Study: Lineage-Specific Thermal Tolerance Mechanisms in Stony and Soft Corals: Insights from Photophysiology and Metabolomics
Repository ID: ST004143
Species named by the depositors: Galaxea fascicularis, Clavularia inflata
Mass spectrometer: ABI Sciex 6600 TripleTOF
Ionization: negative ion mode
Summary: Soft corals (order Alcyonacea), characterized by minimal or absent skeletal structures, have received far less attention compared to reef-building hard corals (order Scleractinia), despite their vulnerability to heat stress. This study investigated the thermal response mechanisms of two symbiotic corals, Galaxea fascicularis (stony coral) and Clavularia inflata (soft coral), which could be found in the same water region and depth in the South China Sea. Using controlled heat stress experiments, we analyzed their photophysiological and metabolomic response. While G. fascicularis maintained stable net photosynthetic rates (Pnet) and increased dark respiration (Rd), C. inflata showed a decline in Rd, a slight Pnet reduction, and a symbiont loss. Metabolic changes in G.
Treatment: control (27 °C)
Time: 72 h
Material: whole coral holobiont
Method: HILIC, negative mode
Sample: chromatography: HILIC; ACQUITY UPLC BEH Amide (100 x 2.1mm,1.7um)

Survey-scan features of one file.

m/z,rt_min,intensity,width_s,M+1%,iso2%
523.2547,0.73,9.2e3,7,-,-
458.2665,0.73,9.1e3,3,-,-
226.0177,0.73,9.0e3,5,-,-
182.0277,0.73,7.3e3,5,-,-
95.9522,0.73,6.8e3,4,-,-
793.5399,0.73,6.6e3,3,-,-
289.0868,0.73,5.4e3,5,-,-
438.3450,0.73,4.5e3,3,-,-
239.0609,0.73,4.3e3,5,-,-
141.0183,0.73,3.7e3,6,-,-
221.0664,0.73,3.7e3,5,-,-
203.0562,0.73,3.5e3,3,-,-
248.1870,0.73,3.3e3,10,-,-
196.0612,0.73,3.2e3,8,-,-
521.2495,0.73,3.1e3,4,-,-
194.0452,0.73,2.9e3,5,-,-
439.3572,0.74,3.1e4,5,30,-
545.2502,0.74,2.9e4,7,29,-
119.9757,0.74,5.0e3,8,-,-
166.0507,0.74,4.9e3,7,-,-
450.2897,0.74,4.5e3,2,-,-
220.1456,0.74,4.1e3,5,-,-
994.5397,0.74,3.9e3,6,-,-
832.4807,0.74,3.5e3,3,-,-
205.0350,0.74,3.5e3,4,-,-
199.1707,0.74,3.4e3,6,-,-
87.0086,0.74,3.4e3,5,-,-
349.0876,0.74,3.2e3,3,-,-
322.0676,0.74,2.4e3,3,-,-
572.2721,0.75,3.2e4,7,48,-
616.4227,0.75,2.9e4,3,-,-
524.2748,0.75,2.6e4,6,46,-
383.2939,0.75,1.8e4,5,27,-
815.5262,0.75,1.4e4,2,-,-
261.0071,0.75,1.4e4,10,-,-
646.4636,0.75,1.2e4,3,-,-
427.2155,0.75,1.0e4,3,-,-
175.0069,0.75,9.7e3,9,-,-
114.9357,0.75,9.6e3,8,-,-
688.5142,0.75,9.5e3,2,-,-
192.0297,0.75,8.8e3,8,-,-
215.0325,0.75,8.8e3,5,-,-
465.2836,0.75,8.2e3,4,-,-
365.3196,0.75,6.8e3,3,-,-
171.1385,0.75,6.7e3,7,-,-
441.3699,0.75,5.2e3,4,-,-
98.0250,0.75,4.3e3,7,-,-
483.1151,0.75,4.1e3,9,-,-
178.0504,0.75,3.8e3,9,-,-
267.1480,0.75,3.7e3,4,-,-
256.0820,0.75,3.7e3,6,-,-
211.0609,0.75,3.6e3,8,-,-
831.4726,0.75,3.5e3,5,-,-
152.0353,0.75,3.3e3,6,-,-
183.0287,0.75,2.8e3,4,-,-
170.0457,0.75,2.4e3,5,-,-
407.2941,0.76,3.0e4,3,31,-
249.9747,0.76,2.9e4,95,-,-
291.1631,0.76,2.4e4,3,17,-
241.0017,0.76,2.2e4,5,-,-
228.0333,0.76,1.5e4,6,-,-
230.9967,0.76,1.4e4,12,-,-
222.9916,0.76,1.4e4,12,-,-
359.2947,0.76,1.3e4,3,-,-
157.1231,0.76,1.3e4,7,-,-
266.1500,0.76,1.1e4,7,-,-
493.3141,0.76,8.9e3,5,-,-
537.1975,0.76,8.6e3,4,-,-
238.0719,0.76,7.4e3,8,-,-
65.9986,0.76,7.2e3,9,-,-
563.2156,0.76,6.2e3,6,-,-
121.0294,0.76,5.7e3,5,-,-
280.9969,0.76,5.3e3,6,-,-
325.0974,0.76,4.7e3,3,-,-
224.0326,0.76,4.3e3,5,-,-
113.0432,0.76,3.8e3,8,-,-
195.0296,0.76,3.7e3,6,-,-
117.9284,0.76,3.6e3,6,-,-
181.0506,0.76,3.3e3,9,-,-
208.0611,0.76,3.3e3,7,-,-
180.0117,0.76,3.0e3,4,-,-
330.2160,0.77,2.2e4,4,-,-
337.3104,0.77,1.9e4,4,-,-
357.2785,0.77,1.3e4,3,-,-
284.9919,0.77,1.0e4,6,-,-
287.2737,0.77,8.5e3,3,-,-
422.2555,0.77,7.6e3,3,-,-
388.2107,0.77,5.7e3,4,-,-
256.9967,0.77,3.6e3,5,-,-
127.9812,0.77,3.5e3,3,-,-
604.4225,0.78,2.9e4,3,-,-
335.2925,0.78,1.8e4,4,-,-
304.0601,0.78,1.6e4,6,-,-
355.0707,0.78,1.1e4,6,-,-
483.2935,0.78,1.0e4,6,30,-
306.0558,0.78,5.4e3,4,-,-
257.0656,0.78,3.4e3,6,-,-
293.2478,0.79,2.9e4,3,13,-
311.2937,0.79,2.6e4,4,-,-
476.2769,0.79,2.4e4,6,24,-
428.2468,0.79,2.2e4,2,-,-
205.1958,0.79,1.8e4,3,-,-
571.2745,0.79,1.7e4,6,-,-
304.0962,0.79,1.1e4,3,-,-
303.7256,0.79,9.6e3,3,-,-
376.2487,0.79,8.6e3,2,-,-
295.2612,0.79,7.8e3,2,-,-
474.2637,0.79,7.6e3,3,-,-
345.1605,0.79,5.5e3,6,-,-
339.2061,0.79,4.8e3,3,-,-
220.0612,0.79,2.7e3,4,-,-
300.2651,0.80,1.8e4,3,-,-
374.2339,0.80,1.0e4,4,-,-
203.1801,0.80,1.0e4,2,-,-
383.1591,0.80,9.5e3,3,-,-
315.2306,0.80,8.7e3,4,-,-
629.4490,0.80,7.7e3,4,-,-
326.1970,0.80,7.2e3,4,-,-
280.3596,0.80,7.0e3,2,-,-
276.1271,0.80,6.9e3,6,-,-
418.1787,0.80,6.6e3,4,-,-
255.0173,0.80,5.7e3,4,-,-
248.1391,0.80,4.1e3,2,-,-
267.2321,0.81,3.3e4,2,-,-
348.0077,0.81,1.9e4,2,-,-
350.0064,0.81,1.9e4,2,-,-
269.2482,0.81,1.4e4,2,-,-
440.2462,0.81,1.2e4,4,-,-
278.3503,0.81,8.3e3,2,-,-
229.0377,0.81,8.3e3,9,-,-
392.1453,0.82,2.4e4,6,-,-
252.4174,0.82,2.1e4,3,-,-
254.4273,0.82,1.8e4,3,-,-
336.0063,0.82,1.2e4,6,-,-
231.2107,0.82,1.2e4,2,-,-
462.2948,0.82,1.1e4,3,-,-
461.0754,0.82,6.8e3,3,-,-
479.1102,0.82,4.9e3,3,-,-
330.1085,0.82,4.7e3,4,-,-
273.0660,0.82,3.1e3,9,-,-
332.1616,0.82,2.9e3,4,-,-
901.4412,0.83,3.2e4,3,-,-
416.2455,0.83,1.5e4,6,26,-
406.2611,0.83,1.5e4,4,20,-
232.0461,0.83,4.8e3,5,-,-
415.1754,0.83,4.7e3,6,-,-
381.0386,0.83,3.1e3,3,-,-
418.2596,0.83,2.5e3,7,-,-
793.4903,0.85,2.9e4,2,-,-
795.4984,0.85,2.9e4,3,54,-
511.2887,0.85,2.4e4,3,-,-
857.4727,0.85,1.8e4,3,-,-
537.3042,0.85,1.7e4,3,-,-
836.4937,0.85,1.3e4,3,-,-
763.4729,0.85,5.7e3,3,-,-
273.1852,0.86,3.1e4,3,-,-
344.2305,0.86,2.9e4,4,-,-
821.3829,0.86,2.3e4,2,-,-
853.5048,0.86,2.1e4,3,-,-
801.4116,0.86,1.9e4,2,-,-
338.0057,0.86,1.0e4,6,-,-
475.0583,0.86,5.9e3,6,-,-
701.1938,0.86,5.6e3,3,-,-
877.5281,0.86,5.3e3,3,-,-
169.8483,0.86,2.7e3,4,-,-
376.2116,0.86,2.6e3,4,-,-
380.0344,0.87,2.7e4,6,-,-
382.0316,0.87,2.7e4,6,-,-
779.4313,0.87,2.3e4,3,-,-
344.1595,0.87,1.5e4,10,-,-
301.2518,0.87,1.2e4,3,-,-
802.4295,0.87,9.2e3,4,-,-
183.1021,0.87,8.7e3,7,-,-
477.0570,0.87,6.3e3,8,-,-
140.9856,0.87,6.3e3,9,-,-
81.3647,0.87,5.2e3,10,-,-
778.5389,0.88,2.2e4,4,45,-
456.0752,0.88,2.0e4,6,-,-
458.0745,0.88,2.0e4,6,-,-
403.2615,0.88,1.1e4,4,-,-
776.5207,0.88,1.0e4,4,55,-
366.1948,0.88,5.8e3,6,-,-
299.2353,0.88,4.0e3,3,-,-
824.4960,0.88,3.1e3,4,-,-
79.3613,0.88,3.0e3,11,-,-
417.2457,0.88,2.6e3,4,-,-
178.8437,0.89,2.2e4,14,-,-
185.0121,0.89,1.9e4,12,-,-
441.1482,0.89,1.9e4,4,-,-
182.8243,0.89,1.1e4,9,-,-
569.2276,0.89,7.5e3,11,-,-
836.4800,0.89,7.5e3,11,-,-
243.7652,0.89,6.5e3,11,-,-
878.4795,0.89,6.0e3,2,-,-
240.7510,0.89,6.0e3,9,-,-
184.8224,0.89,5.7e3,2,-,-
863.5386,0.89,5.7e3,4,-,-
905.4058,0.89,5.6e3,4,-,-
619.2292,0.89,5.4e3,7,-,-
792.4596,0.89,4.8e3,8,-,-
80.6666,0.89,4.7e3,13,-,-
245.7624,0.89,4.1e3,8,-,-
376.2276,0.89,3.9e3,4,-,-
889.5520,0.89,3.2e3,8,-,-
222.7640,0.89,3.0e3,9,-,-
378.2304,0.89,2.7e3,3,-,-
388.2141,0.89,2.5e3,7,-,-
381.2639,0.90,2.9e4,5,17,-
844.4840,0.90,2.2e4,9,-,-
293.1755,0.90,2.0e4,4,-,-
449.2650,0.90,1.9e4,3,-,-
411.9787,0.90,1.7e4,3,-,-
297.2217,0.90,1.7e4,4,16,-
439.1455,0.90,1.2e4,4,22,-
907.4092,0.90,1.2e4,3,-,-
1040.4841,0.90,1.1e4,13,54,-
571.2400,0.90,9.8e3,9,-,-
888.5233,0.90,8.3e3,3,-,-
160.8421,0.90,6.5e3,6,-,-
238.7534,0.90,6.2e3,10,-,-
565.2002,0.90,6.1e3,13,-,-
451.2636,0.90,5.3e3,3,-,-
621.1917,0.90,4.0e3,9,-,-
399.1840,0.90,3.6e3,6,-,-
889.4103,0.90,3.6e3,4,-,-
406.8091,0.90,3.1e3,6,-,-
874.5286,0.91,3.0e4,10,-,-
876.5324,0.91,3.0e4,11,-,-
491.0652,0.91,1.1e4,5,-,-
429.1817,0.91,7.6e3,3,-,-
881.3890,0.91,7.5e3,4,39,-
479.2141,0.91,7.0e3,3,-,-
808.4755,0.91,6.8e3,4,-,-
749.5244,0.91,6.7e3,8,-,-
427.1828,0.91,6.4e3,3,-,-
671.3496,0.91,5.7e3,3,-,-
408.8078,0.91,5.7e3,7,-,-
891.4163,0.91,5.5e3,3,-,-
909.4153,0.91,4.6e3,4,-,-
477.1077,0.91,4.5e3,8,-,-
643.2445,0.91,3.3e3,5,-,-
162.8402,0.91,2.5e3,6,-,-
419.1891,0.91,2.3e3,6,-,-
180.8412,0.92,2.3e4,14,-,-
459.1654,0.92,1.7e4,3,17,-
461.1771,0.92,8.3e3,4,-,-
163.1483,0.92,7.9e3,3,-,-
567.2032,0.92,7.6e3,10,-,-
830.4662,0.92,6.7e3,9,-,-
477.2208,0.92,6.2e3,4,-,-
411.1149,0.92,5.4e3,3,-,-
865.3918,0.92,5.2e3,4,-,-
1015.4825,0.92,5.1e3,11,-,-
623.1969,0.92,5.0e3,9,-,-
820.4777,0.92,4.9e3,9,-,-
78.6750,0.92,4.3e3,12,-,-
822.4861,0.92,4.1e3,7,-,-
191.0189,0.92,3.6e3,4,-,-
320.1531,0.92,3.4e3,8,-,-
241.7669,0.92,3.0e3,11,-,-
332.1956,0.92,2.6e3,3,-,-
399.2747,0.93,8.9e3,3,-,-
169.0866,0.93,7.8e3,3,-,-
465.1850,0.93,6.7e3,2,-,-
826.5140,0.93,5.5e3,8,-,-
617.2314,0.93,5.0e3,11,-,-
860.4765,0.93,5.0e3,13,-,-
350.9898,0.93,4.0e3,5,-,-
348.9912,0.93,3.8e3,4,-,-
184.8217,0.93,3.7e3,9,-,-
367.0253,0.93,2.5e3,9,-,-
411.2366,0.94,3.2e4,4,-,-
271.2063,0.94,2.8e4,4,19,-
845.4895,0.94,1.9e4,7,-,-
413.1290,0.94,1.9e4,4,18,-
877.5368,0.94,1.3e4,8,72,-
418.1850,0.94,1.2e4,8,-,-
457.1550,0.94,1.1e4,7,-,-
862.5368,0.94,1.1e4,15,-,-
937.5108,0.94,1.1e4,6,68,-
467.1808,0.94,1.0e4,4,-,-
293.2108,0.94,8.7e3,8,-,-
230.0057,0.94,8.4e3,6,-,-
886.4907,0.94,7.1e3,4,53,-
872.5111,0.94,7.0e3,12,-,-
161.1334,0.94,5.7e3,4,-,-
890.5150,0.94,4.4e3,4,-,-
585.2562,0.94,4.0e3,13,-,-
645.2474,0.94,3.9e3,4,-,-
203.1437,0.94,3.1e3,4,-,-
410.8041,0.94,3.1e3,7,-,-
563.2170,0.94,2.5e3,4,-,-
419.2547,0.95,2.9e4,5,19,-
493.0635,0.95,1.3e4,5,-,-
295.2266,0.95,1.1e4,6,-,-
843.4974,0.95,1.0e4,4,-,-
832.4657,0.95,9.9e3,6,-,-
330.9273,0.95,8.6e3,8,-,-
369.2627,0.95,8.5e3,4,-,-
824.5085,0.95,6.8e3,9,-,-
328.9308,0.95,6.5e3,8,-,-
778.5617,0.95,6.3e3,5,-,-
703.1942,0.95,5.8e3,11,-,-
263.1646,0.95,5.7e3,5,-,-
822.4977,0.95,5.5e3,4,-,-
701.1957,0.95,5.1e3,7,-,-
218.0445,0.95,4.7e3,18,-,-
825.5848,0.95,3.8e3,5,-,-
297.2412,0.95,3.4e3,3,-,-
864.4899,0.95,3.2e3,4,-,-
475.1642,0.96,2.7e4,4,17,82
433.1414,0.96,1.2e4,6,-,-
911.4962,0.96,4.8e3,6,69,-
299.2576,0.96,4.2e3,4,-,-
831.4664,0.96,3.4e3,8,-,-
1037.4789,0.97,2.4e4,13,61,86
431.1356,0.97,1.8e4,6,25,-
1011.4638,0.97,1.5e4,13,66,-
875.5310,0.97,1.4e4,11,-,-
1035.4677,0.97,6.1e3,9,65,-
573.2467,0.97,5.5e3,8,-,-
396.2449,0.97,4.7e3,4,-,-
863.5435,0.97,4.3e3,7,-,-
852.5264,0.97,3.7e3,11,-,-
447.1900,0.97,3.1e3,5,-,-
265.1797,0.97,2.9e3,4,-,-
605.2747,0.98,1.0e4,4,-,-
838.4848,0.98,6.5e3,16,-,-
989.4785,0.98,5.5e3,12,-,-
523.1348,0.98,4.7e3,6,-,-
243.1749,0.98,4.3e3,9,-,-
463.2014,0.98,3.8e3,4,-,-
410.2208,0.98,3.7e3,8,-,-
597.4465,0.98,3.6e3,10,-,-
509.1333,0.98,3.3e3,8,-,-
625.2078,0.98,3.3e3,6,-,-
391.2228,0.99,3.2e4,10,22,-
441.1542,0.99,1.5e4,7,-,-
429.1239,0.99,1.2e4,6,-,-
885.4818,0.99,1.2e4,9,87,-
399.1516,0.99,9.0e3,4,-,-
991.4866,0.99,4.7e3,7,-,-
169.8488,0.99,2.8e3,9,-,-
257.2269,1.00,2.3e4,4,17,-
890.5632,1.00,1.8e4,6,42,81
1013.4674,1.00,1.7e4,12,49,-
286.9588,1.00,1.4e4,10,-,-
473.1511,1.00,1.3e4,8,21,-
284.9611,1.00,1.2e4,10,-,-
864.5311,1.00,1.0e4,12,-,-
401.1512,1.00,7.9e3,4,-,-
595.2247,1.00,5.3e3,10,-,-
449.1344,1.00,5.2e3,10,-,-
1017.5147,1.00,4.2e3,4,-,-
445.1175,1.00,3.9e3,6,-,-
155.1072,1.00,3.4e3,4,-,-
825.5097,1.00,3.4e3,9,-,-
390.2278,1.00,2.9e3,3,-,-
834.5007,1.00,2.6e3,4,-,-
479.1996,1.01,3.1e4,4,25,104
155.0710,1.01,2.6e4,6,-,-
366.0184,1.01,1.3e4,12,-,-
368.0167,1.01,1.3e4,13,-,-
355.1962,1.01,7.4e3,5,-,-
521.1329,1.01,7.1e3,6,-,-
449.1394,1.01,6.2e3,4,-,-
990.4882,1.01,2.6e3,9,-,-
255.2116,1.02,1.4e4,3,-,-
447.1331,1.02,8.2e3,10,-,-
226.3072,1.02,7.5e3,12,-,-
256.9967,1.02,5.4e3,11,-,-
313.9153,1.02,4.6e3,6,-,-
270.9808,1.02,4.5e3,8,-,-
315.9114,1.02,4.4e3,7,-,-
495.1020,1.02,2.5e3,6,-,-
393.2272,1.03,2.6e4,6,-,-
571.3073,1.03,2.6e4,6,25,-
245.0130,1.03,1.9e4,24,-,-
235.1338,1.03,1.4e4,5,-,-
399.2737,1.03,1.4e4,4,-,-
435.2515,1.03,8.1e3,4,-,-
364.1103,1.03,5.7e3,6,-,-
863.5187,1.03,5.3e3,5,-,-
143.1073,1.03,4.5e3,21,-,-
499.2887,1.03,2.9e3,4,-,-
842.5902,1.03,2.5e3,4,-,-
832.5745,1.04,1.3e4,17,55,-
828.5940,1.04,1.3e4,27,-,-
387.2506,1.04,8.3e3,5,-,-
997.5511,1.04,6.0e3,12,49,-
727.2850,1.04,5.8e3,6,-,-
725.2877,1.04,5.8e3,6,-,-
364.1122,1.04,5.5e3,7,-,-
888.5553,1.04,4.9e3,8,88,-
605.4532,1.04,4.3e3,12,-,-
812.5564,1.04,4.2e3,12,-,-
419.1830,1.04,3.9e3,9,-,-
467.1410,1.04,2.6e3,4,-,-
241.0724,1.05,2.7e4,6,-,-
446.2015,1.05,1.8e4,7,26,-
